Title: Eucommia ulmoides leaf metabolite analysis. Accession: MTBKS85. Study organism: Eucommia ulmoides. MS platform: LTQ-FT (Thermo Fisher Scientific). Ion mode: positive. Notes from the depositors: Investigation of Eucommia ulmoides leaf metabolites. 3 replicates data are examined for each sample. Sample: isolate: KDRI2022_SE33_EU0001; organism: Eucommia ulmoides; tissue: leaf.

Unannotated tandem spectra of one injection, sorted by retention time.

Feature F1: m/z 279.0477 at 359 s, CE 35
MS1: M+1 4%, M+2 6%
+++ (> 40 %): 261.2314
++ (10–40 %): 147.0122, 150.0312, 230.1497
+ (≤ 10 %): 148.1629, 149.1423, 189.0967, 205.1552, 215.2202, 219.0255, 243.1322

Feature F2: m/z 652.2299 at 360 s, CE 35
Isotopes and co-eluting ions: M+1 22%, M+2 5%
+++ (> 40 %): 288.8139, 325.0283, 486.9183
++ (10–40 %): 270.9953, 306.9409, 471.9574, 486.2144, 504.7944, 634.1679
+ (≤ 10 %): 253.2978, 258.3197, 259.0413, 277.0075, 342.9982, 381.3740, 412.0829, 433.1599, 440.4207, 455.9761, 468.7100, 519.0043, 633.3351

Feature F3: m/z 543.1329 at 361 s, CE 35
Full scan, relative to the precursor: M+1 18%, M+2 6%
+++ (> 40 %): 363.1448, 381.1135
+ (≤ 10 %): 445.1461, 525.2165

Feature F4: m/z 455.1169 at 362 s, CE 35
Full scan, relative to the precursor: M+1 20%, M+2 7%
+++ (> 40 %): 293.1506
++ (10–40 %): 436.9791
+ (≤ 10 %): 183.9048, 275.0530, 279.1146, 280.2233, 335.3958, 365.2675, 383.2350, 419.0606, 435.6936

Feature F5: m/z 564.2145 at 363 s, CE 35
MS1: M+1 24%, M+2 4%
+++ (> 40 %): 254.9183
++ (10–40 %): 416.8052
+ (≤ 10 %): 163.0807, 324.9719

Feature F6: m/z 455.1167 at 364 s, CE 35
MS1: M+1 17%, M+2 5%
+++ (> 40 %): 293.1846
++ (10–40 %): 353.7433, 365.3187, 436.8921
+ (≤ 10 %): 275.0752, 287.3359, 352.8929, 357.0363, 418.6931

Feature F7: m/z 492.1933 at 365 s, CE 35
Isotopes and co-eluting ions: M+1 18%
+++ (> 40 %): 148.0518
++ (10–40 %): 183.0671
+ (≤ 10 %): 344.9124

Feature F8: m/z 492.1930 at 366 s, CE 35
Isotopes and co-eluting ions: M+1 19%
+++ (> 40 %): 148.1310
+ (≤ 10 %): 183.0137, 344.7870

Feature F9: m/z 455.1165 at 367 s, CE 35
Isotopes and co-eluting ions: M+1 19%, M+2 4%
+++ (> 40 %): 293.1365
++ (10–40 %): 275.1812, 335.1280, 357.0263, 374.3722, 437.3046
+ (≤ 10 %): 142.0294, 229.1074, 252.2387, 298.3200, 311.1252, 322.1693, 337.3431, 349.7168, 352.9256, 358.1357, 364.4036, 365.0283, 371.1186, 377.3270, 418.9015, 436.4670

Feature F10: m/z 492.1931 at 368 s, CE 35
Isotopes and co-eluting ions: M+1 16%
+++ (> 40 %): 148.0871
+ (≤ 10 %): 183.0815, 335.2925, 344.7221

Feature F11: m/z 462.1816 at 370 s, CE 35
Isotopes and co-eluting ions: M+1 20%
+++ (> 40 %): 148.1280

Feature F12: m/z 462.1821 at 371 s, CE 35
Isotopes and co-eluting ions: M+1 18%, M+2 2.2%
+++ (> 40 %): 148.0567

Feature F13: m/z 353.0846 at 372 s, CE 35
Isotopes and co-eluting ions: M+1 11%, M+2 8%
+++ (> 40 %): 191.0702, 233.1265, 261.0443, 272.1994, 335.1858
++ (10–40 %): 155.0276, 173.1182, 175.1062, 184.9958, 200.8983, 218.8458, 221.1262, 232.2210, 249.1842, 262.8927, 273.1088, 290.2639, 293.2376, 297.2610, 305.0161, 307.1500, 321.2668

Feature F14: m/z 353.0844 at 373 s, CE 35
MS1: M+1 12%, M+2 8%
+++ (> 40 %): 185.2102, 191.0191
++ (10–40 %): 113.0292, 201.1447, 218.8177, 221.1254, 224.2458, 231.0103, 232.9109, 260.9430, 265.0508, 272.2208, 277.0753, 281.2999, 289.2254, 293.2196, 297.1766, 308.9088, 317.1157, 335.0015
+ (≤ 10 %): 172.1583, 215.1245

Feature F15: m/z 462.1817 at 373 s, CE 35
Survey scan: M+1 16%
+++ (> 40 %): 148.0391

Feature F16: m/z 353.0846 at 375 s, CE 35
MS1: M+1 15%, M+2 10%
+++ (> 40 %): 200.9335, 218.9086, 230.8643, 232.9480, 263.2120, 273.1169, 275.1657, 287.0471, 292.9788, 307.1441
++ (10–40 %): 159.1854, 171.2142, 191.1690, 207.2590, 241.1303, 260.9378, 269.0139, 277.3278, 280.1488, 289.0176, 309.3155, 317.3597

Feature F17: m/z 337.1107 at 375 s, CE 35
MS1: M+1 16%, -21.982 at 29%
+++ (> 40 %): 175.1391
++ (10–40 %): 185.0511, 319.1923
+ (≤ 10 %): 202.9263, 217.0404, 247.0812, 271.2314, 289.1780, 307.1858

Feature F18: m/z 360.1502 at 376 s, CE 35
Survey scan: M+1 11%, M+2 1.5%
+++ (> 40 %): 325.0164, 342.8651
++ (10–40 %): 288.9778, 306.8648, 324.3513, 342.2586
+ (≤ 10 %): 127.0610, 145.0690, 162.9204, 180.0719, 198.1545, 258.7675, 276.8074, 288.3622, 306.2202

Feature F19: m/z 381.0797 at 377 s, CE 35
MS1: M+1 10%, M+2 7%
+++ (> 40 %): 201.0505, 219.1041, 313.0587
++ (10–40 %): 311.9636
+ (≤ 10 %): 290.9738

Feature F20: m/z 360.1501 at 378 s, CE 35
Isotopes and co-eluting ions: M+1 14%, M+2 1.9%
+++ (> 40 %): 324.9531, 342.8320
++ (10–40 %): 288.8790, 306.9762, 324.3343, 342.1805
+ (≤ 10 %): 127.1221, 145.0256, 163.0145, 180.0824, 198.1495, 258.9073, 276.8336, 306.3376

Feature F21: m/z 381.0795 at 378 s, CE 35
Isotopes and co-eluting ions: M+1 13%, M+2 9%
+++ (> 40 %): 201.0513, 219.0452, 313.0189
++ (10–40 %): 311.9422
+ (≤ 10 %): 349.4308

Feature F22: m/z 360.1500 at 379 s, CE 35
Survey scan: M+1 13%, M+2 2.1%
+++ (> 40 %): 324.8882, 342.8747
++ (10–40 %): 288.9377, 306.9830, 324.2455, 342.1508
+ (≤ 10 %): 127.0859, 145.0235, 163.0037, 180.0836, 198.1187, 259.0599, 276.7681, 288.3131, 306.2285

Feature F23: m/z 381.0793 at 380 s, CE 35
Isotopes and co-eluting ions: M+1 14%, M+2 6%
+++ (> 40 %): 201.0119, 219.0067
++ (10–40 %): 312.1083, 313.0270
+ (≤ 10 %): 235.0802, 311.2177

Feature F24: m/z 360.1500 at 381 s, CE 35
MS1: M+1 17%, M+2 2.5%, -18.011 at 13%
+++ (> 40 %): 324.8846, 342.7569
++ (10–40 %): 289.0923, 306.9617, 324.2394
+ (≤ 10 %): 127.0393, 145.0124, 162.9445, 180.0705, 198.1487, 258.7847, 276.8497, 306.2235

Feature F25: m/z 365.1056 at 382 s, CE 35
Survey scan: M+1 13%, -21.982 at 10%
+++ (> 40 %): 185.1412, 203.0137

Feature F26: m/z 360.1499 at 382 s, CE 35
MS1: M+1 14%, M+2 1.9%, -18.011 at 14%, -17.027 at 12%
+++ (> 40 %): 324.8718, 342.9378
++ (10–40 %): 288.8525, 306.8712, 324.2637, 342.2775
+ (≤ 10 %): 127.0651, 144.9850, 163.0127, 180.0488, 198.1527, 258.9848, 276.7087

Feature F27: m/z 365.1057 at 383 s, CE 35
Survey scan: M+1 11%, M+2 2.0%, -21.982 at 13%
+++ (> 40 %): 185.0415, 203.0376

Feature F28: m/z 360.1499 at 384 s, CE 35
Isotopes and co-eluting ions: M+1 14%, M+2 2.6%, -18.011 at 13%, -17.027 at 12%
+++ (> 40 %): 324.9393, 342.8776
++ (10–40 %): 288.8657, 306.9103, 324.1760, 342.1783
+ (≤ 10 %): 127.1232, 145.0720, 162.9374, 180.0334, 198.0894, 258.8759, 276.8773, 306.2133

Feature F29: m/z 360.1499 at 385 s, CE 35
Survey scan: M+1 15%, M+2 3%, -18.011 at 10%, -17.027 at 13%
+++ (> 40 %): 324.8586, 342.9419
++ (10–40 %): 289.0563, 306.9855, 324.1769, 342.2107
+ (≤ 10 %): 127.1454, 144.9674, 163.0294, 180.1020, 198.1134, 259.0453, 276.8588, 288.3441, 306.2692

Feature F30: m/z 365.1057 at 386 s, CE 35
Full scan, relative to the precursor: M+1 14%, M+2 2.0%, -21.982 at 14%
+++ (> 40 %): 185.0319, 203.0413

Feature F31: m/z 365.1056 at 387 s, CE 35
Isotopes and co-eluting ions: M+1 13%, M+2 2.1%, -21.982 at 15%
+++ (> 40 %): 185.1230, 203.0709

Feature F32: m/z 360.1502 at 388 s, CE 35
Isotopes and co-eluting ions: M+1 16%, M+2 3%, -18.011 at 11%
+++ (> 40 %): 324.8907, 342.9367
++ (10–40 %): 288.8847, 306.8077, 324.2564, 342.1713
+ (≤ 10 %): 127.0342, 145.0899, 162.9862, 180.0507, 198.1731, 258.9935, 276.8708

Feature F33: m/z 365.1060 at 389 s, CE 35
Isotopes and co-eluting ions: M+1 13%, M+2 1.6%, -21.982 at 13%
+++ (> 40 %): 185.0898, 203.0590

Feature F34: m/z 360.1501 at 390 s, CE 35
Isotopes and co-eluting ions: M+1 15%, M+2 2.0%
+++ (> 40 %): 324.9192, 342.9956
++ (10–40 %): 289.0280, 306.8091, 324.2316, 342.3247
+ (≤ 10 %): 127.0887, 145.1063, 162.9652, 180.0837, 198.1052, 258.9576, 276.9009, 288.2757

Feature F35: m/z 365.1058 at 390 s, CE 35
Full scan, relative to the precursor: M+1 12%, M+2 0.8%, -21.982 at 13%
+++ (> 40 %): 185.0526, 203.0694

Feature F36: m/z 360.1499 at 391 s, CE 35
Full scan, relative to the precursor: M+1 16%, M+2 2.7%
+++ (> 40 %): 324.8980, 342.9775
++ (10–40 %): 289.0745, 306.8732, 324.2774, 342.3438
+ (≤ 10 %): 127.1127, 145.1022, 163.0398, 180.0480, 198.0912, 259.0270, 276.2484, 276.8964

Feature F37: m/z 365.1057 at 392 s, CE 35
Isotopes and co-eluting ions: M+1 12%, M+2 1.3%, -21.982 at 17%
+++ (> 40 %): 184.9938, 203.0826

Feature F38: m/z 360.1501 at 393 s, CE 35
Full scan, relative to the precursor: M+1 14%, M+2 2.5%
+++ (> 40 %): 324.7724, 343.0005
++ (10–40 %): 289.0316, 307.0354, 342.3982
+ (≤ 10 %): 127.1195, 145.0137, 163.0243, 180.0692, 198.1229, 259.0394, 276.8767, 306.3255

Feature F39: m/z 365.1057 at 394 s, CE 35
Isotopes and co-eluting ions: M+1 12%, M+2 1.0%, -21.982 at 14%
+++ (> 40 %): 185.1189, 203.0569

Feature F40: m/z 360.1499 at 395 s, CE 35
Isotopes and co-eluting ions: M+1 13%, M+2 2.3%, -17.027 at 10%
+++ (> 40 %): 324.9785, 342.8504
++ (10–40 %): 289.0607, 306.7576, 324.2868, 342.1565
+ (≤ 10 %): 127.0184, 145.0709, 162.9656, 180.0306, 180.8739, 198.1271, 258.9621, 276.7608

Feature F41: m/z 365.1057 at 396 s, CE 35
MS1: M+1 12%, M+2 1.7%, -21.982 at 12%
+++ (> 40 %): 185.0401, 203.0656

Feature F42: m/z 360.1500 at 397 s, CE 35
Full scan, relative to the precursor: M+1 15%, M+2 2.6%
+++ (> 40 %): 325.0184, 342.9153
++ (10–40 %): 288.9330, 306.8319, 324.3299, 342.1797
+ (≤ 10 %): 127.1086, 145.0808, 163.0845, 180.0582, 181.0534, 198.0631, 258.9625, 276.8999

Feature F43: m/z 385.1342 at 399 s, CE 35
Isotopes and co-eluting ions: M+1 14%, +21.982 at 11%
+++ (> 40 %): 193.0974
++ (10–40 %): 289.1054
+ (≤ 10 %): 111.1124, 129.1427, 139.0539, 146.9753, 157.0170

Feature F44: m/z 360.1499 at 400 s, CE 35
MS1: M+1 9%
+++ (> 40 %): 324.9997, 342.9706
++ (10–40 %): 180.0787, 198.1134, 288.9788, 306.8749, 324.3235, 342.2234
+ (≤ 10 %): 127.1191, 145.0391, 163.0644, 181.0269, 258.8221, 263.9977, 276.3426, 277.0104, 288.3614

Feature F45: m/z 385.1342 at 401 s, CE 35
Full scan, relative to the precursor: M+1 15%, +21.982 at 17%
+++ (> 40 %): 193.0529
++ (10–40 %): 147.0655, 289.1517
+ (≤ 10 %): 129.1647, 138.9558, 157.0004, 239.1458, 288.2010, 303.0883, 367.1034

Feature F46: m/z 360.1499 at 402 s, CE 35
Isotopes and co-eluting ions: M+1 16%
+++ (> 40 %): 324.8588, 342.9390
++ (10–40 %): 288.8406, 306.9901, 324.1886, 342.1599
+ (≤ 10 %): 127.0583, 145.0579, 162.9785, 180.1097, 181.0427, 198.1328, 258.8162, 276.9740, 279.2164, 306.2574

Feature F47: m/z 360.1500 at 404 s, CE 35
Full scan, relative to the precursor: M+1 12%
+++ (> 40 %): 324.9580, 342.8840
++ (10–40 %): 288.8633, 307.0669, 324.2609, 342.2084
+ (≤ 10 %): 127.0701, 144.8882, 162.9358, 180.0426, 198.1412, 258.8824, 276.7159, 279.1028, 306.3261

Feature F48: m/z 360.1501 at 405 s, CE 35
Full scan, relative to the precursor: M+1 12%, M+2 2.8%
+++ (> 40 %): 324.9358, 342.9956
++ (10–40 %): 198.1833, 289.0400, 306.7527, 324.2823, 342.2248
+ (≤ 10 %): 126.9851, 145.0872, 163.0256, 179.9755, 258.8517, 263.7191, 276.8073, 279.1535, 350.9232

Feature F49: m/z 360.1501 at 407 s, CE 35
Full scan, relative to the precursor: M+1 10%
+++ (> 40 %): 324.8079, 342.9908
++ (10–40 %): 289.1438, 306.8939, 342.1411, 350.7371
+ (≤ 10 %): 145.0291, 162.9232, 180.0896, 181.0152, 197.9877, 254.9132, 258.7240, 263.3163, 264.1472, 276.8026, 279.0309, 316.1753, 324.2005

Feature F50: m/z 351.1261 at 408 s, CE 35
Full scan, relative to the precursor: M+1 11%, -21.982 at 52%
+++ (> 40 %): 189.0453
++ (10–40 %): 333.2219
+ (≤ 10 %): 185.0844, 239.1072, 245.1525, 256.1553, 275.0978, 315.1848

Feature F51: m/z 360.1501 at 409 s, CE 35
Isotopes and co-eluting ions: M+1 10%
+++ (> 40 %): 324.8981, 342.9259
++ (10–40 %): 288.9227, 306.9084, 324.2468, 342.2622, 350.6807
+ (≤ 10 %): 145.0204, 162.9764, 180.1577, 181.1207, 198.1711, 244.0075, 258.8589, 269.8650, 276.9226, 279.1857, 306.2119, 316.1442

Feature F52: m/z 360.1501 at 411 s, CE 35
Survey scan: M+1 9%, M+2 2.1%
+++ (> 40 %): 325.0263, 341.9708, 342.7743
++ (10–40 %): 198.1432, 255.2245, 264.2351, 288.8073, 316.0513, 324.3698, 351.1968
+ (≤ 10 %): 127.0508, 145.0578, 163.0160, 180.0495, 244.0425, 246.0386, 258.7538, 276.9653, 279.0705, 299.2549, 307.2708, 332.0707

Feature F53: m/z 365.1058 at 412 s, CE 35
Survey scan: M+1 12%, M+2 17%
+++ (> 40 %): 185.0295, 203.0625

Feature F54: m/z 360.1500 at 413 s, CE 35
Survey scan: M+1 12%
+++ (> 40 %): 324.9634, 342.3055, 342.9593
++ (10–40 %): 264.1763, 279.1094, 306.8617, 316.0695, 324.2328
+ (≤ 10 %): 126.9661, 145.1107, 180.1178, 180.9939, 198.1849, 228.1312, 246.1606, 256.1857, 258.9913, 269.9390, 276.7840, 284.6842, 289.0332, 317.7290

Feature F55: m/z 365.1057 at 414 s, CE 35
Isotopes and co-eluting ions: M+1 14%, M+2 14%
+++ (> 40 %): 185.1277, 203.0795

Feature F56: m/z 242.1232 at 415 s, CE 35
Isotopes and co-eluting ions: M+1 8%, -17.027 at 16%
+++ (> 40 %): 224.9722

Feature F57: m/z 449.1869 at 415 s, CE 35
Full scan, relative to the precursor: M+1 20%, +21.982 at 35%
+++ (> 40 %): 431.2159
++ (10–40 %): 225.1888, 264.1159, 287.1445, 311.3637, 336.9381, 361.2006, 369.3911, 386.2690, 387.1778, 391.2589, 413.1268, 420.8861
+ (≤ 10 %): 147.9836, 195.0482, 236.1229, 263.0231, 301.2698, 304.1292, 374.0994, 376.0501, 419.1662

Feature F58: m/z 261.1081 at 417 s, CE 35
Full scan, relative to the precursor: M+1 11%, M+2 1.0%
+++ (> 40 %): 163.0796
+ (≤ 10 %): 145.0693, 146.1257

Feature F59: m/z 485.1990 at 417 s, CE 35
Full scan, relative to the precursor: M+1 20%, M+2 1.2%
+++ (> 40 %): 219.1290, 295.2037, 467.2519
++ (10–40 %): 172.9289, 178.0465, 239.1352, 264.8793, 287.0246, 290.8566, 321.2782, 322.0481, 335.1252, 356.2805, 364.2362, 390.0741, 453.0068
+ (≤ 10 %): 195.1987, 372.2478, 397.1790

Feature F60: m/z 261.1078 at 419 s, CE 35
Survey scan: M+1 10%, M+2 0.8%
+++ (> 40 %): 163.0642
+ (≤ 10 %): 146.0978

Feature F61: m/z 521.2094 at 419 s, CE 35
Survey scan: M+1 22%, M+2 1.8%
+++ (> 40 %): 163.1655, 261.0316
++ (10–40 %): 375.4595
+ (≤ 10 %): 341.3019, 365.2101, 435.0073, 447.2621, 461.3725

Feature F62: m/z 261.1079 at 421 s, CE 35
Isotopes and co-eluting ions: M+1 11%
+++ (> 40 %): 163.0571
+ (≤ 10 %): 146.1608

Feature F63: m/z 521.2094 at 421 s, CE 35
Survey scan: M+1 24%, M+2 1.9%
+++ (> 40 %): 163.1221, 261.0306, 359.1859
++ (10–40 %): 197.0406, 295.2097, 314.2791, 316.8394, 357.9290, 361.6893, 365.3220, 376.3148, 472.9913, 474.1943, 478.3251
+ (≤ 10 %): 434.6886
